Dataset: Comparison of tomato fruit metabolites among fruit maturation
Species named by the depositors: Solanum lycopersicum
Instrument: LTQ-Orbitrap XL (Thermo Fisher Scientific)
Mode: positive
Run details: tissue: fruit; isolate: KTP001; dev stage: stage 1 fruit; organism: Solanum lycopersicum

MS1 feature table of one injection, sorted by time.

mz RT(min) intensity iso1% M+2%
235.176 27.57 4.8e4 - -
578.330 27.57 3.3e4 - -
392.264 27.57 3.1e4 - -
753.406 27.60 1.1e5 43 -
578.288 27.63 3.7e4 - -
327.082 27.67 4.7e4 - -
592.421 27.67 4.5e4 52 -
1048.570 27.70 5.2e4 38 -
327.076 27.70 5.0e4 - -
578.061 27.70 3.2e4 - -
578.173 27.73 3.3e4 - -
100.112 27.73 3.2e4 - -
352.233 27.76 4.4e4 - -
330.227 27.76 3.1e4 - -
336.202 27.76 3.1e4 - -
118.086 27.82 4.1e4 - -
327.072 27.85 5.7e4 - -
327.053 27.95 4.7e4 - -
578.002 27.98 3.2e4 59 -
119.107 28.07 3.5e4 - -
578.131 28.07 3.3e4 - -
199.304 28.10 6.7e4 - -
257.222 28.23 3.8e4 - -
578.195 28.29 4.1e4 - -
578.322 28.29 3.2e4 - -
110.060 28.32 4.2e4 - -
578.461 28.32 3.4e4 - -
578.426 28.39 3.8e4 - -
214.180 28.42 1.8e5 15 -
125.060 28.45 3.1e4 - -
151.097 28.48 3.2e4 - -
578.339 28.51 3.2e4 - -
327.083 28.57 5.5e4 - -
199.305 28.57 4.4e4 - -
578.201 28.57 3.7e4 - -
235.176 28.64 6.6e4 - -
577.949 28.64 3.6e4 100 -
199.301 28.70 6.6e4 - -
145.050 28.73 2.0e5 - -
102.055 28.73 1.5e5 - -
327.070 28.73 5.9e4 - -
578.176 28.73 5.3e4 - -
578.035 28.73 4.2e4 - -
578.071 28.73 3.5e4 - -
348.238 28.73 3.2e4 - -
126.055 28.76 7.1e4 - -
128.071 28.76 6.2e4 - -
306.191 28.76 4.8e4 - -
146.081 28.76 3.5e4 - -
327.078 28.83 5.5e4 - -
199.295 28.83 4.2e4 - -
318.191 28.86 6.3e4 - -
578.249 28.86 4.3e4 - -
199.297 28.89 7.0e4 - -
327.065 28.92 5.7e4 - -
578.093 28.92 4.3e4 - -
235.175 29.02 5.2e4 - -
578.065 29.02 3.3e4 - -
334.222 29.05 4.6e4 - -
578.180 29.05 4.0e4 - -
327.038 29.08 4.9e4 - -
578.302 29.08 4.6e4 - -
578.274 29.08 4.2e4 - -
246.152 29.12 5.0e4 - -
195.123 29.15 3.6e4 - -
345.263 29.18 1.0e5 15 -
378.044 29.24 3.3e4 - -
199.296 29.27 5.9e4 - -
327.041 29.27 5.6e4 - -
578.416 29.27 3.6e4 - -
578.025 29.31 3.5e4 - -
235.184 29.34 9.1e4 - -
199.299 29.34 5.8e4 - -
327.034 29.37 4.7e4 - -
578.138 29.37 3.4e4 - -
327.050 29.43 7.0e4 - -
235.175 29.46 4.9e4 - -
578.387 29.49 3.3e4 - -
199.297 29.59 7.2e4 - -
235.172 29.59 3.4e4 - -
327.074 29.62 5.4e4 - -
199.291 29.62 3.3e4 - -
578.220 29.62 3.2e4 - -
262.165 29.62 3.1e4 - -
199.293 29.65 6.6e4 - -
289.249 29.65 3.1e4 - -
167.013 29.68 7.5e4 - -
199.133 29.68 4.4e4 - -
327.063 29.71 6.0e4 - -
327.083 29.81 6.0e4 - -
578.323 29.84 3.9e4 - -
578.349 29.84 3.1e4 - -
578.254 29.90 3.6e4 - -
578.287 29.90 3.4e4 - -
327.060 29.97 3.6e4 - -
578.314 29.97 3.1e4 - -
158.154 30.00 6.1e4 - -
578.006 30.03 3.8e4 - -
199.296 30.09 7.5e4 - -
578.237 30.09 4.2e4 - -
294.264 30.12 2.2e5 17 -
327.076 30.12 4.4e4 - -
173.154 30.16 1.3e5 - -
266.233 30.16 9.9e4 18 -
115.112 30.19 5.6e4 - -
327.047 30.38 5.3e4 - -
177.034 30.41 3.5e4 - -
235.176 30.44 5.1e4 - -
327.056 30.44 4.4e4 - -
578.140 30.44 3.3e4 - -
199.297 30.47 6.6e4 - -
578.262 30.47 4.9e4 - -
578.279 30.47 3.4e4 - -
578.181 30.50 3.7e4 - -
235.186 30.53 4.5e4 - -
578.049 30.56 3.8e4 - -
578.032 30.56 3.1e4 88 -
199.294 30.59 6.4e4 - -
578.209 30.59 4.7e4 - -
327.061 30.59 4.5e4 - -
199.292 30.66 3.5e4 - -
223.064 30.69 4.1e4 - -
577.773 30.72 3.2e4 - -
199.296 30.81 5.0e4 - -
290.196 30.91 4.6e4 - -
199.298 30.94 6.6e4 - -
235.176 30.94 6.0e4 - -
578.152 30.94 4.6e4 - -
578.407 30.97 4.2e4 - -
327.048 31.00 4.8e4 - -
271.154 31.00 4.5e4 - -
578.322 31.00 3.7e4 - -
578.237 31.00 3.3e4 - -
199.299 31.03 7.3e4 - -
645.292 31.09 6.8e4 36 -
327.058 31.09 6.0e4 - -
578.195 31.19 5.1e4 - -
199.299 31.22 7.6e4 - -
327.066 31.31 5.5e4 - -
577.910 31.37 3.5e4 - -
578.000 31.37 3.2e4 - -
577.868 31.37 3.2e4 - -
578.044 31.41 5.2e4 - -
199.296 31.44 7.4e4 - -
578.110 31.44 4.1e4 - -
578.015 31.44 3.4e4 - -
577.937 31.44 3.4e4 - -
378.044 31.44 3.2e4 - -
378.043 31.44 3.1e4 - -
1093.237 31.47 1.4e5 - -
1092.987 31.47 1.2e5 99 -
1093.738 31.47 8.8e4 - -
327.080 31.47 6.7e4 - -
1092.736 31.47 5.0e4 - -
818.413 31.47 4.8e4 93 -
608.268 31.47 4.5e4 - -
327.074 31.50 6.8e4 - -
376.046 31.50 3.6e4 - -
235.186 31.56 5.6e4 - -
104.071 31.56 3.7e4 - -
122.964 31.56 3.6e4 - -
111.020 31.56 3.4e4 - -
327.088 31.60 6.4e4 - -
163.133 31.63 8.7e4 - -
255.159 31.63 4.9e4 - -
578.240 31.66 4.0e4 - -
578.078 31.66 3.2e4 - -
1101.696 31.69 5.7e4 - -
578.167 31.69 3.8e4 - -
243.123 31.72 3.4e4 - -
327.096 31.82 4.5e4 - -
327.077 31.85 5.4e4 - -
578.384 31.88 4.3e4 - -
289.237 31.91 3.3e4 - -
199.180 31.94 9.5e4 - -
578.540 31.94 3.6e4 - -
271.227 31.94 3.2e4 - -
274.201 31.94 3.2e4 - -
578.659 31.94 3.1e4 - -
215.128 31.97 5.0e4 - -
578.310 31.97 3.6e4 - -
109.065 31.97 3.3e4 - -
123.080 32.00 1.5e5 - -
199.297 32.00 7.1e4 - -
235.175 32.06 6.3e4 - -
578.363 32.06 3.4e4 - -
578.347 32.10 3.7e4 - -
199.295 32.10 3.5e4 - -
327.110 32.13 4.4e4 - -
110.020 32.16 3.8e4 - -
578.322 32.16 3.6e4 - -
110.060 32.16 3.5e4 - -
102.055 32.19 1.5e5 - -
578.590 32.19 3.3e4 - -
346.222 32.22 6.4e4 - -
207.159 32.22 4.2e4 - -
141.959 32.25 1.1e5 - -
235.186 32.25 6.0e4 - -
171.102 32.25 5.4e4 - -
578.109 32.25 4.8e4 - -
197.117 32.25 4.6e4 - -
578.425 32.29 3.9e4 - -
304.175 32.29 3.4e4 - -
327.078 32.32 6.8e4 - -
578.235 32.35 3.8e4 - -
327.092 32.38 4.9e4 - -
235.176 32.41 7.6e4 - -
376.046 32.41 3.2e4 - -
578.224 32.45 3.2e4 - -
199.301 32.48 6.2e4 - -
578.010 32.51 3.4e4 - -
578.095 32.51 3.1e4 - -
327.056 32.54 3.5e4 - -
578.090 32.54 3.1e4 - -
199.305 32.61 5.9e4 - -
327.047 32.61 4.6e4 - -
578.201 32.61 3.5e4 - -
182.985 32.67 8.8e4 - -
113.060 32.73 4.9e4 - -
273.170 32.73 3.6e4 - -
155.107 32.76 7.4e4 - -
332.207 32.76 5.2e4 - -
235.187 32.79 5.5e4 - -
229.199 32.85 1.6e5 - -
273.254 32.85 1.0e5 - -
193.159 32.85 4.9e4 - -
327.063 32.88 5.7e4 - -
578.139 32.91 3.2e4 - -
199.303 32.94 6.7e4 - -
175.148 32.94 5.0e4 - -
348.238 32.97 3.5e4 - -
578.022 32.97 3.1e4 86 -
125.986 33.00 9.7e4 - -
578.193 33.00 3.8e4 - -
578.119 33.00 3.4e4 - -
260.222 33.00 3.2e4 - -
211.169 33.03 4.6e4 - -
102.128 33.06 7.1e4 - -
578.234 33.16 3.2e4 - -
111.080 33.19 5.1e4 - -
578.180 33.19 3.4e4 - -
578.341 33.19 3.2e4 - -
392.264 33.22 3.2e4 - -
327.066 33.25 5.1e4 - -
578.406 33.25 3.3e4 - -
578.464 33.28 4.2e4 - -
578.332 33.28 3.9e4 - -
578.299 33.31 3.4e4 - -
235.176 33.34 7.5e4 - -
578.426 33.41 3.9e4 - -
418.243 33.47 3.2e4 - -
327.074 33.50 5.5e4 - -
578.579 33.53 3.7e4 - -
578.545 33.56 3.7e4 - -
327.063 33.60 5.2e4 - -
578.487 33.63 3.2e4 - -
578.324 33.72 4.6e4 - -
327.054 33.76 5.4e4 - -
352.233 33.76 4.0e4 - -
199.304 33.79 5.9e4 - -
577.373 33.79 3.9e4 - -
178.036 33.79 3.1e4 - -
235.176 33.85 4.2e4 - -
404.264 33.85 3.5e4 - -
578.156 33.85 3.1e4 - -
199.306 33.88 8.0e4 - -
578.129 33.88 3.8e4 - -
578.223 33.88 3.6e4 - -
327.047 33.88 3.1e4 - -
578.163 33.88 3.1e4 - -
578.377 33.91 3.7e4 - -
219.187 33.98 2.5e5 10 -
199.303 33.98 6.2e4 - -
578.023 34.13 3.2e4 - -
578.109 34.17 3.2e4 - -
327.062 34.20 5.6e4 - -
327.058 34.26 6.5e4 - -
348.202 34.26 3.3e4 - -
578.136 34.26 3.2e4 - -
578.203 34.32 3.8e4 - -
364.233 34.35 4.6e4 - -
239.164 34.35 3.3e4 - -
235.175 34.38 7.0e4 - -
137.096 34.38 5.2e4 - -
327.072 34.38 5.0e4 - -
110.060 34.38 3.8e4 - -
111.020 34.38 3.5e4 - -
190.056 34.41 3.2e4 - -
578.266 34.44 3.5e4 - -
578.251 34.44 3.3e4 - -
578.183 34.47 3.8e4 - -
190.050 34.47 3.8e4 - -
190.060 34.47 3.6e4 - -
190.065 34.47 3.5e4 - -
190.063 34.47 3.5e4 - -
190.054 34.47 3.5e4 - -
190.073 34.47 3.3e4 - -
190.046 34.47 3.2e4 - -
190.044 34.47 3.1e4 - -
235.186 34.52 4.4e4 - -
253.092 34.52 3.4e4 - -
190.067 34.52 3.4e4 - -
578.350 34.52 3.3e4 - -
190.071 34.52 3.2e4 - -
578.257 34.58 4.4e4 - -
327.052 34.61 3.6e4 - -
578.286 34.64 3.8e4 - -
578.470 34.67 3.4e4 - -
578.233 34.70 3.8e4 - -
578.328 34.70 3.5e4 - -
199.307 34.76 5.9e4 - -
578.170 34.79 3.6e4 72 -
199.302 34.89 5.0e4 - -
327.067 34.92 7.7e4 - -
199.304 34.92 6.8e4 - -
578.295 34.92 3.2e4 - -
578.221 34.95 4.4e4 - -
578.188 34.95 4.2e4 - -
327.073 34.95 4.0e4 - -
235.184 34.98 1.0e5 - -
578.389 34.98 3.5e4 - -
578.360 34.98 3.4e4 - -
235.176 35.01 7.2e4 - -
578.160 35.08 3.4e4 - -
578.177 35.08 3.3e4 - -
255.159 35.14 4.7e4 - -
578.085 35.14 4.4e4 - -
402.249 35.14 3.3e4 - -
578.000 35.17 4.3e4 - -
577.906 35.17 3.1e4 - -
577.878 35.24 3.5e4 - -
199.299 35.30 4.5e4 - -
578.476 35.52 3.3e4 - -
762.211 35.55 1.2e5 45 102
418.222 35.55 5.0e4 - -
105.070 35.58 1.2e5 - -
281.102 35.58 6.3e4 - -
199.310 35.58 5.3e4 - -
369.170 35.58 4.6e4 - -
267.123 35.58 4.0e4 - -
165.076 35.58 3.9e4 - -
766.204 35.58 3.5e4 41 -
327.068 35.61 5.9e4 - -
409.162 35.61 4.6e4 - -
474.249 35.64 7.5e4 33 -
578.371 35.64 3.5e4 - -
199.307 35.67 7.3e4 - -
578.352 35.67 3.9e4 - -
327.079 35.67 3.7e4 - -
578.488 35.70 3.3e4 - -
327.063 35.79 5.0e4 - -
578.454 35.79 4.4e4 - -
327.051 35.89 4.7e4 - -
327.058 35.98 4.8e4 - -
578.304 36.08 4.2e4 - -
583.255 36.11 3.7e4 27 -
255.195 36.14 4.0e4 - -
578.369 36.14 3.9e4 - -
327.078 36.17 3.8e4 - -
327.073 36.21 5.4e4 - -
578.399 36.21 3.1e4 - -
376.233 36.24 3.8e4 - -
420.259 36.24 3.6e4 - -
199.309 36.27 5.9e4 - -
327.066 36.27 5.1e4 - -
578.192 36.30 4.3e4 - -
302.196 36.30 4.2e4 - -
235.176 36.36 6.1e4 - -
327.052 36.36 5.4e4 - -
578.360 36.36 3.4e4 - -
327.057 36.39 3.8e4 - -
199.305 36.42 7.4e4 - -
235.189 36.42 3.1e4 - -
578.671 36.42 3.1e4 - -
578.507 36.46 3.9e4 - -
288.253 36.52 4.0e4 - -
110.020 36.55 3.5e4 - -
235.176 36.64 6.6e4 - -
327.092 36.64 4.1e4 - -
102.090 36.64 3.3e4 - -
327.105 36.70 3.8e4 - -
578.215 36.74 3.3e4 - -
199.306 36.83 5.9e4 - -
327.085 36.86 5.2e4 - -
327.079 36.89 6.2e4 - -
536.268 36.89 3.3e4 - -
129.127 36.93 3.7e4 - -
147.031 37.02 7.8e4 - -
199.308 37.02 6.9e4 - -
578.468 37.02 4.1e4 - -
235.187 37.02 3.1e4 - -
578.319 37.05 3.8e4 - -
578.231 37.11 5.1e4 - -
127.039 37.21 1.5e5 - -
327.112 37.21 4.9e4 - -
228.269 37.21 3.3e4 - -
199.311 37.27 7.0e4 - -
583.255 37.34 4.3e4 40 -
327.092 37.37 6.0e4 - -
578.339 37.37 4.7e4 - -
